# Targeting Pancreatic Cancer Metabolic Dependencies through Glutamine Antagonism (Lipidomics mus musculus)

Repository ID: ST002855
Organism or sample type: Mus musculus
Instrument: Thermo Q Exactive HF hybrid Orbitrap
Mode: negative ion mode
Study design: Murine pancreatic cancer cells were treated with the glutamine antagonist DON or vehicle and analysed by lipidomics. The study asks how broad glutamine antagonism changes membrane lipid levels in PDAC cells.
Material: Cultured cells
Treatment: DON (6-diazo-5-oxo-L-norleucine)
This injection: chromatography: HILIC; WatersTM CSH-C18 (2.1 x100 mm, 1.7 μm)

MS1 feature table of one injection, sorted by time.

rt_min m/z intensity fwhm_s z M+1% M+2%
13.91 377.2726 3.0e5 335 - - -
13.91 764.5806 2.5e5 7 1 42 -
13.91 1261.8134 1.6e5 5 1 77 -
13.91 815.6284 7.9e4 8 1 55 -
13.91 841.6437 7.1e4 5 1 76 -
13.93 393.3733 8.4e4 4 - - -
13.93 440.2832 7.4e4 28 1 28 -
13.96 844.6069 1.2e7 6 1 52 16
13.96 830.5918 1.3e6 7 1 52 15
13.96 868.6067 8.6e5 6 1 55 16
13.96 926.6103 8.1e5 7 1 52 17
13.96 828.6126 5.5e5 7 1 49 15
13.96 847.5814 3.7e5 7 1 45 -
13.96 912.5947 3.4e5 7 1 49 16
13.96 894.6228 3.3e5 6 1 56 -
13.96 820.5632 3.1e5 7 - - -
13.96 770.5706 1.4e5 6 1 38 -
13.96 445.3534 1.3e5 27 1 30 19
13.96 740.5235 1.3e5 7 1 47 -
13.96 623.4889 1.2e5 11 1 45 -
13.96 1008.6133 1.1e5 7 1 51 -
13.96 587.5075 1.0e5 34 - - -
13.96 994.5975 9.3e4 7 1 52 -
13.96 854.5917 8.9e4 4 - - -
13.96 615.5386 8.4e4 60 1 51 -
13.96 902.5666 7.5e4 7 - - -
13.96 368.2413 7.2e4 57 - - -
13.98 367.3576 1.2e6 6 1 26 -
13.98 790.5966 7.7e5 6 1 53 12
13.98 852.6329 4.6e5 6 1 42 66
13.98 748.5285 3.6e5 7 1 41 -
13.98 464.3310 1.6e5 47 1 18 -
13.98 929.5854 8.8e4 7 1 58 -
13.98 872.6003 8.0e4 6 1 41 -
14.00 599.5002 4.8e6 5 1 37 8
14.00 596.5259 4.2e6 6 1 38 8
14.00 572.4812 2.7e6 5 1 36 28
14.00 582.5100 1.8e6 6 1 38 -
14.00 536.5042 9.0e5 6 1 34 -
14.00 620.5368 2.9e5 6 - - -
14.00 774.5653 2.7e5 6 1 48 -
14.00 766.5384 2.1e5 6 1 48 -
14.00 628.5156 1.7e5 5 - - -
14.00 612.5203 1.3e5 6 - - -
14.00 792.7449 1.2e5 5 - - -
14.03 568.4944 2.8e5 4 - - -
14.03 698.5129 2.0e5 6 - - -
14.03 878.6491 1.7e5 8 1 50 -
14.03 696.4874 1.4e5 6 - - -
14.03 840.6128 8.0e4 6 1 61 -
14.03 762.5445 7.3e4 10 - - -
14.06 816.6126 2.4e5 7 1 48 -
14.06 806.5921 1.0e5 8 1 55 -
14.06 876.6122 8.9e4 4 - - -
14.06 712.5286 7.8e4 5 1 56 -
14.08 724.5286 2.7e5 7 1 45 -
14.08 826.5970 1.3e5 7 1 49 -
14.10 791.6284 7.9e4 5 - - -
14.12 716.5235 1.9e6 5 1 42 10
14.12 736.5288 2.1e5 5 1 43 -
14.12 798.5267 1.8e5 7 1 50 -
14.12 686.5128 1.5e5 5 1 37 -
14.12 738.5451 8.5e4 7 1 54 -
14.15 766.5390 4.6e6 6 1 48 13
14.15 848.5421 4.3e5 6 1 54 14
14.15 750.5442 2.4e5 8 1 52 12
14.15 824.4978 1.1e5 4 - - -
14.15 851.5165 1.1e5 4 - - -
14.15 625.5158 1.0e5 6 1 37 -
14.15 930.5453 8.3e4 4 1 47 -
14.17 742.5393 4.6e6 6 1 45 12
14.17 824.5423 4.5e5 6 1 49 11
14.17 792.5547 3.1e5 6 1 54 16
14.17 827.5171 1.3e5 6 1 45 -
14.17 800.4978 1.1e5 6 1 62 24
14.17 906.5456 9.0e4 7 1 47 17
14.17 810.5272 7.5e4 6 1 48 -
14.19 776.5806 4.2e5 7 1 47 -
14.19 878.6279 1.7e5 6 1 60 -
14.19 508.3488 9.1e4 27 - - -
14.19 776.5600 7.3e4 8 - - -
14.21 726.5446 3.3e5 8 1 45 10
14.21 365.2668 2.0e5 64 - - -
14.24 688.5285 2.1e5 5 1 39 -
14.24 880.6433 1.6e5 5 1 62 20
14.26 802.5968 2.3e6 7 1 48 -
14.26 598.5164 5.9e5 7 1 37 9
14.26 854.6281 4.1e5 8 1 50 -
14.26 595.5418 3.1e5 7 1 39 9
14.26 788.5811 2.8e5 5 1 44 -
14.26 884.5998 2.2e5 5 1 47 -
14.26 571.4971 1.6e5 7 1 42 33
14.26 842.5917 1.4e5 7 1 54 -
14.26 738.5445 1.3e5 5 1 41 -
14.26 581.5260 1.3e5 7 1 37 -
14.26 805.5714 1.2e5 5 1 36 -
14.26 870.5863 1.1e5 5 1 46 -
14.26 778.5529 1.0e5 5 1 56 32
14.28 774.5443 1.1e6 5 1 52 -
14.28 870.6227 4.4e5 7 1 54 16
